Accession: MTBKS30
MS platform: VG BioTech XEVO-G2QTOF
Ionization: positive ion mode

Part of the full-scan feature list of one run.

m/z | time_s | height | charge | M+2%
367.188 | 728 | 4.0e2 | - | -
153.139 | 728 | 5.7e2 | - | -
289.140 | 728 | 5.3e2 | - | -
467.335 | 728 | 3.5e2 | - | -
234.963 | 728 | 3.9e2 | - | -
225.170 | 729 | 4.8e2 | - | -
335.198 | 730 | 5.4e2 | - | -
240.160 | 730 | 4.8e2 | - | -
104.107 | 730 | 3.8e2 | - | -
466.335 | 730 | 6.0e2 | 1 | -
234.963 | 730 | 4.2e2 | - | -
338.343 | 730 | 3.9e2 | - | -
225.168 | 731 | 5.3e2 | - | -
234.966 | 731 | 4.3e2 | - | -
236.964 | 731 | 4.5e2 | - | -
465.326 | 731 | 1.1e3 | - | -
349.177 | 731 | 5.3e2 | - | -
465.336 | 732 | 1.0e3 | - | -
234.962 | 732 | 4.0e2 | - | -
367.189 | 732 | 5.3e2 | - | -
349.183 | 732 | 4.2e2 | - | -
240.165 | 733 | 4.0e2 | - | -
335.206 | 733 | 3.7e2 | - | -
365.174 | 733 | 4.0e2 | - | -
335.200 | 734 | 4.4e2 | - | -
234.964 | 734 | 4.6e2 | - | -
240.161 | 734 | 6.4e2 | - | -
202.181 | 734 | 4.8e2 | - | -
289.142 | 734 | 4.2e2 | - | -
365.175 | 735 | 3.6e2 | 1 | -
365.171 | 735 | 3.7e2 | 1 | -
289.138 | 735 | 5.1e2 | - | -
236.965 | 735 | 4.2e2 | - | -
234.962 | 735 | 5.4e2 | - | -
225.168 | 735 | 4.7e2 | - | -
254.156 | 736 | 4.2e2 | - | -
335.199 | 736 | 4.1e2 | - | -
124.087 | 736 | 7.4e2 | - | -
234.966 | 736 | 5.1e2 | - | -
225.167 | 736 | 3.7e2 | - | -
171.149 | 736 | 7.6e2 | - | -
367.192 | 736 | 3.9e2 | - | -
289.141 | 736 | 5.5e2 | 1 | -
354.411 | 736 | 3.6e2 | 1 | -
349.176 | 737 | 5.1e2 | - | -
171.145 | 737 | 4.1e2 | - | -
289.145 | 737 | 5.3e2 | - | -
146.980 | 737 | 4.2e2 | - | -
254.152 | 737 | 4.1e2 | - | -
367.188 | 737 | 3.8e2 | - | -
236.963 | 737 | 5.6e2 | - | -
130.159 | 737 | 6.0e2 | 1 | -
335.200 | 738 | 5.0e2 | - | -
202.182 | 738 | 3.9e2 | - | -
158.119 | 738 | 3.8e2 | - | -
289.141 | 738 | 5.8e2 | - | -
365.168 | 738 | 3.6e2 | - | -
171.149 | 739 | 5.7e2 | - | -
240.159 | 739 | 5.1e2 | - | -
234.964 | 739 | 6.3e2 | - | -
349.180 | 739 | 6.0e2 | - | -
153.138 | 739 | 5.9e2 | - | -
153.140 | 739 | 5.6e2 | - | -
234.967 | 739 | 4.4e2 | - | -
349.185 | 740 | 4.2e2 | - | -
335.197 | 740 | 5.1e2 | - | -
349.179 | 740 | 4.6e2 | - | -
254.155 | 740 | 3.6e2 | - | -
289.143 | 740 | 5.6e2 | - | -
146.981 | 741 | 4.6e2 | - | -
225.168 | 741 | 4.1e2 | - | -
124.084 | 741 | 5.3e2 | - | -
335.198 | 741 | 5.8e2 | - | -
363.156 | 742 | 4.4e2 | - | -
240.162 | 742 | 4.3e2 | - | -
349.181 | 742 | 5.3e2 | - | -
335.203 | 742 | 6.4e2 | - | -
351.192 | 742 | 3.9e2 | - | -
234.964 | 742 | 7.1e2 | - | -
245.114 | 743 | 8.5e2 | - | -
202.178 | 743 | 4.0e2 | - | -
351.194 | 744 | 4.0e2 | - | -
236.958 | 744 | 4.0e2 | - | -
240.159 | 744 | 6.2e2 | - | -
128.107 | 744 | 4.7e2 | - | -
335.195 | 744 | 4.2e2 | 1 | -
225.164 | 744 | 4.3e2 | - | -
557.105 | 745 | 4.2e2 | - | -
146.980 | 745 | 4.2e2 | - | -
351.188 | 745 | 3.6e2 | 1 | -
153.138 | 745 | 6.3e2 | - | -
349.176 | 745 | 6.0e2 | - | -
225.168 | 746 | 4.6e2 | - | -
536.167 | 746 | 6.0e2 | - | -
559.098 | 746 | 6.4e2 | - | -
225.165 | 747 | 4.0e2 | - | -
349.185 | 747 | 3.8e2 | - | -
537.166 | 747 | 4.0e2 | - | -
153.142 | 747 | 5.8e2 | - | -
254.156 | 747 | 4.2e2 | - | -
569.359 | 747 | 5.3e2 | 1 | -
225.169 | 747 | 3.6e2 | - | -
537.162 | 747 | 3.9e2 | - | -
289.143 | 748 | 5.3e2 | - | -
236.964 | 748 | 4.8e2 | - | -
234.967 | 748 | 5.2e2 | - | -
335.204 | 748 | 3.7e2 | - | -
240.162 | 749 | 4.9e2 | - | -
225.166 | 750 | 3.5e2 | - | -
245.115 | 750 | 7.4e2 | - | -
559.095 | 750 | 5.4e2 | - | -
349.180 | 750 | 4.9e2 | - | -
240.158 | 751 | 6.0e2 | - | -
234.966 | 751 | 4.5e2 | - | -
202.179 | 751 | 4.1e2 | - | -
559.085 | 751 | 3.8e2 | - | -
245.119 | 751 | 5.5e2 | 1 | -
365.176 | 752 | 3.7e2 | - | -
536.172 | 752 | 4.3e2 | - | -
557.101 | 752 | 6.3e2 | - | -
351.193 | 753 | 5.4e2 | - | -
236.964 | 753 | 5.3e2 | - | -
367.188 | 753 | 3.9e2 | - | -
289.144 | 753 | 5.2e2 | - | -
289.140 | 753 | 6.1e2 | - | -
146.980 | 754 | 9.1e2 | - | -
349.174 | 754 | 4.0e2 | - | -
245.116 | 754 | 6.3e2 | 1 | -
335.199 | 755 | 5.7e2 | - | -
557.103 | 755 | 4.3e2 | 1 | -
367.187 | 755 | 4.0e2 | - | -
351.194 | 755 | 4.0e2 | - | -
335.193 | 755 | 4.2e2 | - | -
234.963 | 755 | 5.9e2 | - | -
335.204 | 755 | 3.9e2 | - | -
225.166 | 755 | 5.7e2 | - | -
349.179 | 755 | 4.9e2 | - | -
130.160 | 755 | 8.7e2 | - | -
225.169 | 755 | 6.3e2 | - | -
254.154 | 755 | 6.2e2 | - | -
236.143 | 756 | 5.3e2 | - | -
171.149 | 756 | 5.2e2 | - | -
240.160 | 756 | 7.8e2 | - | -
226.180 | 756 | 3.5e2 | - | -
104.107 | 756 | 7.0e2 | - | -
289.140 | 756 | 4.4e2 | - | -
245.116 | 757 | 7.1e2 | - | -
236.963 | 757 | 6.1e2 | - | -
112.087 | 757 | 6.2e2 | - | -
289.144 | 757 | 4.3e2 | - | -
202.181 | 758 | 7.0e2 | - | -
182.985 | 758 | 4.7e2 | - | -
171.149 | 758 | 5.4e2 | - | -
130.158 | 758 | 5.0e2 | - | -
349.176 | 758 | 4.9e2 | - | -
236.138 | 758 | 3.7e2 | - | -
234.965 | 758 | 5.8e2 | - | -
349.179 | 759 | 5.1e2 | - | -
245.116 | 759 | 6.7e2 | - | -
112.084 | 759 | 3.9e2 | - | -
158.121 | 759 | 3.6e2 | - | -
182.986 | 759 | 3.9e2 | - | -
254.156 | 759 | 4.4e2 | - | -
351.194 | 759 | 3.7e2 | - | -
289.142 | 759 | 5.9e2 | - | -
234.962 | 760 | 5.8e2 | - | -
245.115 | 761 | 6.5e2 | - | -
289.145 | 761 | 4.6e2 | - | -
225.168 | 761 | 5.6e2 | - | -
335.194 | 761 | 3.7e2 | - | -
202.180 | 761 | 5.2e2 | - | -
128.107 | 762 | 9.8e2 | 1 | -
351.194 | 762 | 4.3e2 | 1 | -
236.145 | 762 | 3.7e2 | - | -
170.095 | 763 | 4.0e2 | - | -
289.140 | 763 | 4.4e2 | - | -
349.172 | 763 | 3.8e2 | - | -
171.149 | 764 | 5.5e2 | - | -
236.961 | 764 | 4.6e2 | - | -
335.199 | 764 | 4.7e2 | - | -
146.976 | 764 | 4.5e2 | - | -
335.196 | 765 | 4.0e2 | - | -
236.967 | 765 | 3.8e2 | - | -
289.142 | 765 | 5.6e2 | - | -
171.149 | 765 | 5.6e2 | - | -
349.178 | 766 | 5.2e2 | - | -
391.038 | 766 | 5.6e2 | - | -
229.154 | 766 | 3.7e2 | - | -
286.906 | 766 | 7.3e2 | - | -
571.216 | 766 | 5.2e2 | - | -
392.046 | 766 | 4.3e2 | - | -
158.117 | 767 | 8.8e2 | - | -
226.012 | 767 | 7.9e2 | - | -
337.089 | 767 | 7.8e2 | - | -
182.021 | 767 | 7.5e2 | - | -
95.043 | 767 | 6.3e2 | - | -
249.046 | 767 | 6.0e2 | - | -
98.962 | 767 | 5.9e2 | - | -
94.546 | 767 | 5.2e2 | - | -
127.969 | 767 | 4.5e2 | - | -
